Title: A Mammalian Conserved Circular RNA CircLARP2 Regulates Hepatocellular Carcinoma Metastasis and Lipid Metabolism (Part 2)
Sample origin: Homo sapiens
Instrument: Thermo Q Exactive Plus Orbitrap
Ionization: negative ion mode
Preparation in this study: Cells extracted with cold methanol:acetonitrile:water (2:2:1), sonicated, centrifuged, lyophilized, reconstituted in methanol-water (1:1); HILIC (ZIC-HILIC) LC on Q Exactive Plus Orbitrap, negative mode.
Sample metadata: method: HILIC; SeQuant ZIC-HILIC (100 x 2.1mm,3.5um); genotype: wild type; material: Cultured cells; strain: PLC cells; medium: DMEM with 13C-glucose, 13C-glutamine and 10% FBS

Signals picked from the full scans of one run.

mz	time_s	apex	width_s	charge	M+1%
467.288	317	5.4e5	3	1	27
421.188	317	2.3e5	7	-	-
593.356	317	3.9e5	3	-	-
590.346	317	3.7e5	3	1	36
608.318	317	8.8e5	3	1	34
148.061	317	7.4e5	12	-	-
623.368	317	6.8e5	2	1	34
679.316	317	4.1e5	3	1	36
483.320	317	3.2e5	2	-	-
539.337	317	2.2e5	2	-	-
744.294	317	2.0e5	3	-	-
616.345	317	1.8e5	3	-	-
625.375	317	3.9e5	3	-	-
546.351	318	7.6e5	2	-	-
547.354	318	7.1e5	2	-	-
621.361	318	6.4e5	3	1	56
480.309	318	4.6e5	2	1	25
620.358	318	4.3e5	3	-	-
676.306	318	4.3e5	2	1	28
618.352	318	3.4e5	3	-	-
255.233	318	2.8e5	3	-	-
495.360	318	2.6e5	2	-	-
493.353	318	2.5e5	2	-	-
689.349	318	2.4e5	3	1	65
397.168	318	2.3e5	2	-	-
626.276	318	2.3e5	2	1	30
629.286	318	2.0e5	3	1	41
492.350	318	2.0e5	2	-	-
688.346	318	1.9e5	3	-	-
365.231	318	1.7e5	3	-	-
497.366	318	1.7e5	2	-	-
611.328	318	8.5e5	3	1	29
619.355	318	4.1e5	3	-	-
617.352	318	2.7e5	3	-	-
533.312	318	1.9e5	3	-	-
747.304	318	1.8e5	3	-	-
535.352	318	4.4e5	3	-	-
614.344	318	2.0e5	2	1	59
450.262	319	3.0e5	3	-	-
170.944	319	1.8e5	7	-	-
188.903	319	3.6e5	7	-	-
258.916	319	1.8e5	10	-	-
510.883	320	2.7e5	6	-	-
306.919	320	7.8e5	7	-	-
275.168	320	6.5e5	12	-	-
600.854	320	3.7e5	7	-	-
118.927	320	3.4e5	4	-	-
299.259	320	3.1e5	3	-	-
240.929	320	2.4e5	7	-	-
199.931	320	2.2e5	7	-	-
520.910	320	8.8e5	7	-	-
330.899	320	6.3e5	33	-	-
223.841	320	3.9e5	6	-	-
215.921	320	2.9e5	6	-	-
656.885	320	3.4e5	6	-	-
199.851	320	3.2e5	6	-	-
668.842	320	2.4e5	6	-	-
113.989	320	1.9e5	25	-	-
481.257	320	1.8e5	6	-	-
422.268	320	1.8e5	3	-	-
498.913	320	1.7e5	7	-	-
502.294	321	9.9e5	3	1	36
334.906	321	7.9e5	7	-	-
238.931	321	7.6e5	7	-	-
588.898	321	6.3e5	6	-	-
538.869	321	3.4e5	6	-	-
442.894	321	3.2e5	7	-	-
326.903	321	2.7e5	8	-	-
392.281	321	5.9e5	2	1	25
505.304	321	5.5e5	3	1	32
201.859	321	3.5e5	6	-	-
510.320	321	2.4e5	3	1	37
570.281	321	2.4e5	2	-	-
158.978	321	2.1e5	13	-	-
394.890	322	3.4e5	9	-	-
465.321	322	1.0e6	2	-	-
467.328	322	9.9e5	2	1	36
529.304	322	9.9e5	2	1	29
520.265	322	8.4e5	2	1	26
398.886	322	7.3e5	31	-	-
464.318	322	7.1e5	2	-	-
463.315	322	6.8e5	2	-	-
469.335	322	6.6e5	2	1	16
466.325	322	5.7e5	2	-	-
462.312	322	5.7e5	2	-	-
461.308	322	4.2e5	2	-	-
594.281	322	4.0e5	2	1	44
398.230	322	3.6e5	6	-	-
644.329	322	3.5e5	2	-	-
523.275	322	3.4e5	2	1	31
414.850	322	3.1e5	7	1	18
588.253	322	3.0e5	2	1	34
255.233	322	2.9e5	2	-	-
552.203	322	2.1e5	2	-	-
672.360	322	1.8e5	2	1	61
535.316	322	1.8e5	2	1	49
736.829	322	1.7e5	6	-	-
460.305	322	3.1e5	2	-	-
118.927	322	3.0e5	3	-	-
249.964	323	2.2e5	7	-	-
458.298	323	1.7e5	2	-	-
190.928	323	6.1e5	12	-	-
323.259	323	4.6e5	3	1	20
616.362	323	2.5e5	2	-	-
465.214	323	2.4e5	6	-	-
619.372	324	1.8e5	2	-	-
297.243	325	4.2e5	3	1	24
838.297	325	1.7e5	3	-	-
578.386	325	1.2e6	3	-	-
705.331	325	1.0e6	3	1	34
585.410	325	9.7e5	3	1	17
577.383	325	9.7e5	3	-	-
576.380	325	8.0e5	3	-	-
506.325	325	7.7e5	3	1	34
702.321	325	7.4e5	3	1	40
559.328	325	6.2e5	3	1	24
655.302	325	5.4e5	3	1	46
575.376	325	5.2e5	3	-	-
556.317	325	4.8e5	3	1	23
652.292	325	3.8e5	3	1	43
647.377	325	2.9e5	2	1	63
651.391	325	2.8e5	3	1	32
641.287	325	2.2e5	3	-	-
841.307	325	2.0e5	3	1	46
638.276	325	2.0e5	3	1	32
720.280	325	1.9e5	3	1	48
773.319	325	5.2e5	3	1	32
574.373	325	4.1e5	3	-	-
770.309	325	3.4e5	3	1	40
723.290	325	2.5e5	3	1	34
627.315	325	2.3e5	3	-	-
645.371	325	1.6e5	2	-	-
509.335	326	1.0e6	3	1	27
624.305	326	2.8e5	3	-	-
683.333	326	1.8e5	3	-	-
441.252	326	9.8e5	6	1	22
281.248	326	6.5e5	3	-	-
422.268	327	5.4e5	2	-	-
485.279	327	3.8e5	7	-	-
181.072	327	7.4e5	499	-	-
612.332	327	6.6e5	4	-	-
676.305	327	5.8e5	4	-	-
693.363	327	2.7e5	4	-	-
686.339	327	2.4e5	4	-	-
690.352	327	2.3e5	4	-	-
680.320	327	2.1e5	6	1	61
618.351	328	7.5e5	3	-	-
530.301	328	5.3e5	3	-	-
626.276	328	4.7e5	3	1	40
691.356	328	4.3e5	4	-	-
616.345	328	4.0e5	4	-	-
489.340	328	3.7e5	3	-	-
639.320	328	3.6e5	3	-	-
681.296	328	3.2e5	2	1	33
640.323	328	2.4e5	3	-	-
653.401	328	1.7e5	5	-	-
495.360	328	1.1e6	3	1	35
619.355	328	9.2e5	3	-	-
625.375	328	9.1e5	3	1	19
492.350	328	7.1e5	2	-	-
629.287	328	4.8e5	3	1	42
528.309	328	2.9e5	3	-	-
643.333	328	2.2e5	3	-	-
257.212	328	2.2e5	2	-	-
614.338	328	2.1e5	3	-	-
657.318	328	1.9e5	3	1	32
265.266	328	1.7e5	3	1	29
493.353	328	9.9e5	3	-	-
620.358	328	9.1e5	4	-	-
491.347	328	7.7e5	3	-	-
497.367	328	7.3e5	3	1	16
679.316	328	6.1e5	4	-	-
490.343	328	5.8e5	2	-	-
494.357	328	5.6e5	3	-	-
533.312	328	5.2e5	3	-	-
617.348	328	4.5e5	4	-	-
255.233	328	4.5e5	3	1	16
687.342	328	3.6e5	4	1	66
641.326	328	3.4e5	3	1	43
452.314	328	3.1e5	3	-	-
615.342	328	2.8e5	4	-	-
613.335	328	2.8e5	4	-	-
637.313	328	2.3e5	3	-	-
625.306	328	2.1e5	4	1	48
636.310	328	1.8e5	3	-	-
488.337	329	4.4e5	3	-	-
638.316	329	2.7e5	3	-	-
267.273	329	2.6e5	2	-	-
112.983	329	2.2e5	3	-	-
535.308	329	2.0e5	3	-	-
654.308	329	1.9e5	3	-	-
411.240	329	1.6e5	7	-	-
295.228	329	3.8e5	3	1	23
655.422	329	1.0e6	2	1	40
744.293	329	2.6e5	4	1	43
759.343	329	1.7e5	4	-	-
747.304	330	2.4e5	4	-	-
677.309	330	2.1e5	4	-	-
410.237	330	6.0e5	8	-	-
281.248	330	3.5e5	3	1	31
488.327	330	2.8e5	2	-	-
546.281	330	1.2e6	2	1	36
549.291	330	7.8e5	2	1	28
490.333	330	4.0e5	2	-	-
614.269	330	3.9e5	2	1	53
578.220	330	3.5e5	3	1	35
492.340	330	3.5e5	2	-	-
491.337	330	3.4e5	2	-	-
493.343	330	3.4e5	2	-	-
617.279	330	3.3e5	2	1	28
494.347	330	2.6e5	2	-	-
682.256	330	2.5e5	2	1	49
489.330	330	2.4e5	2	-	-
581.229	330	2.3e5	2	1	32
685.266	330	1.8e5	3	1	36
306.919	331	5.6e5	3	-	-
114.934	331	5.5e5	11	-	-
238.931	331	5.4e5	3	-	-
464.878	331	5.3e5	3	-	-
532.866	331	3.3e5	3	-	-
470.881	331	2.6e5	3	-	-
318.875	331	2.1e5	4	-	-
510.882	331	1.9e5	2	-	-
426.285	331	1.7e5	2	-	-
222.841	331	1.1e6	3	-	-
284.877	331	1.0e6	3	1	26
452.923	331	9.1e5	3	1	11
200.859	331	9.0e5	4	-	-
312.909	331	7.2e5	4	1	24
520.910	331	6.0e5	3	-	-
588.898	331	4.4e5	2	-	-
402.894	331	4.1e5	3	1	15
342.872	331	2.6e5	3	-	-
374.906	331	2.5e5	3	-	-
600.854	331	2.3e5	3	-	-
386.862	331	2.2e5	3	-	-
274.885	331	2.2e5	3	-	-
538.869	331	2.1e5	3	-	-
482.837	331	1.9e5	3	-	-
466.873	331	1.9e5	2	-	-
215.921	331	1.8e5	4	-	-
223.841	332	2.4e5	3	-	-
199.851	332	2.2e5	4	-	-
442.894	332	2.1e5	3	-	-
656.885	332	2.1e5	2	-	-
240.929	332	1.8e5	3	-	-
578.870	332	1.8e5	2	-	-
502.294	332	8.7e5	2	1	27
616.362	332	1.8e5	2	-	-
590.260	332	1.7e5	3	-	-
340.940	332	1.6e5	3	-	-
605.310	332	1.7e5	3	-	-
535.316	333	6.9e5	2	1	34
656.241	333	5.7e5	2	1	30
534.312	333	4.3e5	3	-	-
659.251	333	2.9e5	2	1	34
603.303	333	2.8e5	2	1	34
505.304	333	2.6e5	2	-	-
724.228	333	2.5e5	3	1	29
599.289	333	2.1e5	2	-	-
526.286	333	2.1e5	2	-	-
564.243	333	1.9e5	2	-	-
598.286	333	1.9e5	2	-	-
563.240	333	1.9e5	3	-	-
588.253	333	1.1e6	2	1	29
533.309	333	6.7e5	2	-	-
532.306	333	5.6e5	2	-	-
531.302	333	4.9e5	2	-	-
537.323	333	4.6e5	2	1	20
530.299	333	4.0e5	3	-	-
528.292	333	2.8e5	2	-	-
600.293	333	1.8e5	2	-	-
569.260	333	1.7e5	2	-	-
471.341	333	1.1e6	2	1	5
458.298	333	1.1e6	2	-	-
301.217	333	8.9e5	2	1	18
552.203	333	8.8e5	3	1	35
459.302	333	7.3e5	3	-	-
591.263	333	5.4e5	2	1	34
555.213	333	4.9e5	2	1	35
255.233	333	3.7e5	3	-	-
601.297	333	2.8e5	3	1	61
510.236	333	2.7e5	2	1	22
567.253	333	2.7e5	3	1	37
565.246	333	2.5e5	2	-	-
529.294	333	2.5e5	2	-	-
606.212	333	2.4e5	2	1	46
976.637	333	1.8e5	3	-	-
566.250	333	1.7e5	3	-	-
281.261	334	1.1e6	2	1	26
283.268	334	1.0e6	2	1	14
285.275	334	7.8e5	2	-	-
386.237	334	6.4e5	7	-	-
279.254	334	5.9e5	3	1	30
704.328	334	2.5e5	4	-	-
351.255	334	2.4e5	2	-	-
339.215	334	2.2e5	2	-	-
657.309	334	2.2e5	5	-	-
349.249	334	1.9e5	2	-	-
479.333	335	3.1e5	5	-	-
640.354	335	2.8e5	4	-	-
277.248	335	2.4e5	2	-	-
287.281	335	2.2e5	3	-	-
129.936	335	3.9e5	26	-	-
720.279	335	1.8e5	3	1	60
576.380	336	1.1e6	3	-	-
506.325	336	9.9e5	3	1	37
702.321	336	8.6e5	3	1	39
148.061	336	7.8e5	14	-	-
559.328	336	7.6e5	3	1	27
575.376	336	7.1e5	3	-	-
574.373	336	6.6e5	3	-	-
655.302	336	6.6e5	3	1	45
556.318	336	5.2e5	3	1	37
652.292	336	5.2e5	3	1	41
649.384	336	3.8e5	3	-	-
651.391	336	3.5e5	3	1	41
683.333	336	2.8e5	3	1	42
647.377	336	2.7e5	3	-	-
648.381	336	2.7e5	3	-	-
627.315	336	2.7e5	3	-	-
723.290	336	2.5e5	3	1	41
339.233	336	2.5e5	2	-	-
717.288	336	2.2e5	3	1	33
624.305	336	2.2e5	2	1	26
638.277	336	1.7e5	3	-	-
478.330	336	9.1e5	5	-	-
773.319	336	5.3e5	3	1	35
770.309	336	3.6e5	3	1	33
641.287	336	3.3e5	3	1	30
841.306	336	3.1e5	2	1	29
646.373	336	2.6e5	3	-	-
650.387	336	2.6e5	3	-	-
838.297	336	1.9e5	3	-	-
717.372	336	1.7e5	3	1	46
528.309	337	7.1e5	3	1	35
531.319	337	2.7e5	2	1	32
656.885	338	2.6e5	3	-	-
386.291	338	4.6e5	3	1	22
158.978	338	1.9e5	3	-	-
668.841	339	1.8e5	3	-	-
342.265	339	2.9e5	3	1	24
340.940	339	1.7e5	14	-	-
616.275	339	2.9e5	3	-	-
580.224	339	2.9e5	3	-	-
780.939	340	6.4e5	7	-	-
536.252	340	3.6e5	4	-	-
562.335	340	2.5e5	3	-	-
635.237	340	2.2e5	3	-	-
539.263	340	2.2e5	4	1	29
489.331	340	9.6e5	3	-	-
497.358	340	8.5e5	3	-	-
581.229	340	8.2e5	3	1	34
131.944	340	8.0e5	11	-	-
561.331	340	2.6e5	3	-	-
604.240	340	2.2e5	3	-	-
557.318	340	1.7e5	3	-	-
488.327	340	1.1e6	3	-	-
494.347	340	1.1e6	3	-	-
486.320	340	6.2e5	3	-	-
281.248	340	5.9e5	3	1	17
685.266	340	4.9e5	4	1	34
487.324	340	4.7e5	3	-	-
558.321	340	2.9e5	3	-	-
560.328	340	2.6e5	3	-	-
563.338	340	2.3e5	3	1	26
960.605	340	2.3e5	2	1	48
499.364	340	2.1e5	3	-	-
957.595	340	1.8e5	2	1	46
648.207	340	1.8e5	3	-	-
617.279	340	1.0e6	4	1	35
682.256	341	7.0e5	4	1	37
750.244	341	4.2e5	4	1	32
489.307	341	3.2e5	2	-	-
632.227	341	3.0e5	3	1	53
753.254	341	2.3e5	4	1	44
160.935	341	4.5e5	34	-	-
818.232	341	2.0e5	4	-	-
144.923	342	8.7e5	37	-	-
118.927	342	3.8e5	24	-	-
567.389	342	2.2e5	4	1	49
299.250	342	2.0e5	4	-	-
185.911	342	1.8e5	10	-	-
216.853	342	3.0e5	16	-	-
250.145	342	2.1e5	4	-	-
565.383	342	1.7e5	4	-	-
104.954	342	2.0e5	14	-	-
478.329	343	3.2e5	2	1	27
129.976	343	2.5e5	14	-	-
148.939	343	2.3e5	15	-	-
464.878	343	7.1e5	10	-	-
656.885	343	3.7e5	9	1	18
240.929	343	2.8e5	10	-	-
318.875	343	2.7e5	10	-	-
554.346	343	4.5e5	6	1	40
374.906	343	4.1e5	9	-	-
242.943	343	3.5e5	11	-	-
724.873	343	2.1e5	5	-	-
588.898	344	8.4e5	9	1	10
134.894	344	8.3e5	5	-	-
